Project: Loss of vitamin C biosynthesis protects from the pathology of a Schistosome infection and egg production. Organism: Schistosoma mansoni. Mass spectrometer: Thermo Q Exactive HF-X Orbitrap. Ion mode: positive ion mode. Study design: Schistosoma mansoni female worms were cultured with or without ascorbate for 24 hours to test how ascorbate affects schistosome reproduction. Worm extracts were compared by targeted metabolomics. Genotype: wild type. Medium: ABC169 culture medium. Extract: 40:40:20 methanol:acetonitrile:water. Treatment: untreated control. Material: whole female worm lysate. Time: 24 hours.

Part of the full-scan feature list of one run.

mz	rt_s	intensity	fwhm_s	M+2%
280.006	434	2.8e5	14	-
157.097	434	1.8e5	24	-
98.060	434	1.5e5	6	-
338.091	437	3.2e5	8	-
491.178	438	1.2e6	18	-
259.106	438	1.1e6	11	-
260.171	438	6.7e5	10	-
258.087	439	1.4e6	11	-
114.055	439	6.5e5	28	-
507.152	439	4.9e5	16	-
429.087	439	4.3e5	12	-
105.113	439	2.7e5	6	-
258.083	440	1.2e6	10	-
575.127	440	8.5e5	9	-
280.083	440	7.8e5	8	-
337.089	440	7.4e5	11	-
258.130	440	7.2e5	15	-
90.050	440	7.1e5	15	-
258.153	440	4.0e5	9	-
447.161	440	3.3e5	9	-
654.746	440	3.2e5	7	-
794.295	441	1.7e6	7	-
258.136	441	1.5e6	11	-
225.392	441	9.6e5	11	-
397.645	441	8.7e5	5	-
74.060	441	8.5e5	14	-
545.179	441	7.4e5	9	-
280.178	441	5.4e5	14	-
70.022	441	4.0e5	22	-
469.197	441	3.6e5	11	-
77.824	441	3.0e5	15	-
86.096	442	1.8e6	20	-
98.984	442	1.8e6	7	-
132.080	442	7.9e5	8	-
523.197	442	7.0e5	7	-
595.150	442	6.8e5	11	-
236.991	442	6.6e5	9	-
254.722	442	5.7e5	8	-
344.090	442	5.5e5	11	-
261.566	442	5.0e5	11	-
